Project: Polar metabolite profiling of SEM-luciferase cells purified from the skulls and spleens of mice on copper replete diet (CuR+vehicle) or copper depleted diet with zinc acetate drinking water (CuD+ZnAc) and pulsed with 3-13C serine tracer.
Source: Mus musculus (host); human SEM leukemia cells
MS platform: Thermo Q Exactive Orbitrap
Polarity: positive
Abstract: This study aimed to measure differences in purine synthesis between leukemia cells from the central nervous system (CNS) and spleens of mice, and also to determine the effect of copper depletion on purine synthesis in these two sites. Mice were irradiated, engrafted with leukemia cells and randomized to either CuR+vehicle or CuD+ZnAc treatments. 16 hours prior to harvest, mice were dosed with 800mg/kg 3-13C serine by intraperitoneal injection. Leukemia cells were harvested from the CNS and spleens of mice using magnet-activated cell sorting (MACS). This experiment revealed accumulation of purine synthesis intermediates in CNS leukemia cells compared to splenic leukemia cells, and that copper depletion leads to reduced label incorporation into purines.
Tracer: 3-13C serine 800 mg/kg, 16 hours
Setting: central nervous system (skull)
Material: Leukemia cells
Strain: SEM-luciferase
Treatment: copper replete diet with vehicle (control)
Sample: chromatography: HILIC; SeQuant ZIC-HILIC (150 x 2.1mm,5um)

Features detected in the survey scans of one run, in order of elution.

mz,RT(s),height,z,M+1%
150.062,120,2.5e5,-,-
443.247,121,6.0e5,-,-
355.203,121,5.9e5,-,-
247.221,121,5.3e5,-,-
518.286,121,3.7e5,-,-
340.195,121,3.6e5,-,-
445.262,121,3.4e5,-,-
269.130,121,2.7e5,-,-
123.055,121,2.1e5,-,-
522.322,122,6.6e5,-,-
315.111,122,6.5e5,-,-
525.341,122,6.5e5,-,-
332.135,122,5.9e5,-,-
540.296,122,4.4e5,-,-
300.205,122,3.7e5,-,-
316.198,122,3.7e5,-,-
432.285,122,2.9e5,-,-
326.240,122,2.9e5,-,-
377.214,123,9.1e5,2,36
163.075,123,8.8e5,-,-
209.152,123,7.6e5,-,-
544.300,123,7.0e5,-,-
180.174,123,6.3e5,-,-
118.065,123,5.6e5,-,-
208.168,123,5.3e5,-,-
588.324,123,4.9e5,-,-
250.057,123,4.9e5,-,-
286.191,123,4.8e5,-,-
294.216,123,3.9e5,-,-
548.330,123,3.8e5,-,-
181.158,123,3.7e5,-,-
592.355,123,3.7e5,-,-
354.268,123,3.7e5,-,-
240.191,123,3.5e5,-,-
517.088,123,3.4e5,-,-
570.423,123,3.2e5,-,-
481.021,123,3.1e5,-,-
450.295,123,3.0e5,-,-
167.106,123,2.9e5,-,-
496.274,123,2.9e5,-,-
255.200,123,2.6e5,-,-
461.332,123,2.6e5,-,-
372.292,125,7.3e5,-,-
250.172,125,5.8e5,-,-
504.308,125,5.5e5,-,-
370.276,125,4.5e5,-,-
258.199,125,4.3e5,-,-
562.310,125,4.1e5,-,-
163.147,125,3.5e5,-,-
670.207,125,3.4e5,-,-
274.249,125,3.0e5,-,-
427.071,125,2.8e5,-,-
398.304,125,2.5e5,-,-
273.159,126,3.2e5,-,-
275.223,127,6.9e5,-,-
295.200,127,6.6e5,-,-
296.232,127,5.3e5,-,-
288.218,127,5.0e5,-,-
252.151,127,3.9e5,-,-
236.043,128,5.6e5,-,-
192.137,128,5.0e5,-,-
329.230,128,4.1e5,-,-
184.169,128,2.6e5,-,-
500.276,129,8.4e5,-,-
445.026,129,6.7e5,-,-
163.132,129,6.4e5,-,-
415.231,129,5.2e5,-,-
344.263,129,4.1e5,-,-
211.095,129,3.7e5,-,-
195.137,129,3.3e5,-,-
109.101,129,2.6e5,-,-
371.307,129,2.5e5,-,-
459.254,129,2.5e5,-,-
272.178,129,2.1e5,-,-
237.165,130,8.2e5,-,-
240.092,130,5.1e5,-,-
460.285,130,5.1e5,-,-
265.157,130,4.1e5,-,-
233.074,130,3.9e5,-,-
368.260,130,3.2e5,-,-
446.234,130,2.9e5,-,-
371.208,131,8.7e5,-,-
216.156,131,7.1e5,-,-
416.263,131,5.9e5,-,-
258.162,131,4.6e5,-,-
261.209,131,4.5e5,-,-
310.210,131,3.6e5,-,-
411.200,131,3.5e5,-,-
243.201,131,3.2e5,-,-
155.106,131,3.1e5,-,-
316.209,131,2.7e5,-,-
244.148,131,2.6e5,-,-
180.101,133,9.4e5,-,-
193.143,133,8.6e5,-,-
456.254,133,8.0e5,-,-
372.240,133,7.9e5,-,-
224.080,133,6.8e5,-,-
224.025,133,5.9e5,-,-
308.941,133,5.8e5,-,-
242.170,133,5.7e5,-,-
402.211,133,5.7e5,-,-
123.080,133,5.1e5,-,-
367.177,133,5.0e5,-,-
238.197,133,5.0e5,-,-
847.223,133,4.9e5,-,-
412.232,133,4.8e5,-,-
247.082,133,4.7e5,-,-
219.054,133,4.6e5,-,-
87.091,133,4.1e5,-,-
120.080,133,3.9e5,-,-
313.955,133,3.5e5,-,-
183.101,133,3.0e5,-,-
170.153,133,2.9e5,-,-
774.510,133,2.6e5,-,-
191.142,133,2.3e5,-,-
153.090,133,2.2e5,-,-
290.259,133,2.0e5,-,-
384.203,134,8.8e5,-,-
305.145,134,3.7e5,-,-
135.101,134,3.4e5,-,-
246.164,134,2.9e5,-,-
228.155,134,2.8e5,-,-
194.117,134,2.6e5,-,-
325.956,134,2.5e5,-,-
256.148,134,2.4e5,-,-
181.121,134,2.4e5,-,-
299.150,134,2.3e5,-,-
202.143,134,2.1e5,-,-
122.071,135,8.6e5,-,-
288.207,135,6.8e5,-,-
211.043,135,5.7e5,-,-
156.138,135,5.1e5,-,-
245.948,135,3.0e5,-,-
184.132,135,2.9e5,-,-
164.073,135,2.5e5,-,-
568.958,135,2.0e5,-,-
442.338,135,1.9e5,-,-
136.086,136,7.8e5,-,-
193.108,136,7.4e5,-,-
165.113,136,7.4e5,-,-
179.092,136,7.3e5,-,-
168.112,136,6.9e5,-,-
163.097,136,6.3e5,-,-
115.086,136,6.3e5,-,-
139.097,136,5.5e5,-,-
155.092,136,5.5e5,-,-
149.081,136,5.3e5,-,-
167.092,136,5.1e5,-,-
110.071,136,5.1e5,-,-
202.108,136,5.1e5,-,-
175.097,136,5.0e5,-,-
207.122,136,4.6e5,-,-
152.081,136,4.3e5,-,-
138.066,136,4.0e5,-,-
104.106,136,3.9e5,-,-
261.123,136,3.8e5,-,-
191.091,136,3.3e5,-,-
114.066,136,3.2e5,-,-
148.086,136,3.1e5,-,-
216.121,136,2.9e5,-,-
125.082,136,2.8e5,-,-
247.160,136,2.7e5,-,-
226.077,137,2.1e5,-,-
196.096,138,8.6e5,-,-
195.076,138,6.9e5,-,-
512.382,138,2.3e5,-,-
219.110,138,2.1e5,-,-
136.075,138,2.1e5,-,-
117.138,138,1.9e5,-,-
188.175,140,4.0e5,-,-
158.096,140,2.7e5,-,-
294.106,140,2.5e5,-,-
356.238,140,1.7e5,-,-
208.014,141,6.0e5,-,-
156.080,141,4.1e5,-,-
274.266,141,4.0e5,-,-
310.237,141,3.9e5,-,-
437.348,141,2.0e5,-,-
541.083,141,2.0e5,-,-
290.242,141,2.0e5,-,-
741.492,141,1.8e5,-,-
728.525,141,1.7e5,-,-
174.148,142,4.9e5,-,-
706.557,142,2.6e5,-,-
234.072,142,2.3e5,-,-
114.110,142,2.2e5,-,-
366.056,143,6.8e5,-,-
177.112,143,4.9e5,-,-
119.089,143,4.1e5,-,-
314.169,143,3.8e5,-,-
210.011,143,2.5e5,-,-
254.154,143,2.3e5,-,-
791.594,143,2.2e5,-,-
181.158,143,2.1e5,-,-
812.511,143,2.0e5,-,-
84.620,143,2.0e5,-,-
254.102,143,2.0e5,-,-
252.072,143,1.8e5,-,-
337.315,143,1.8e5,-,-
217.101,144,7.0e5,-,-
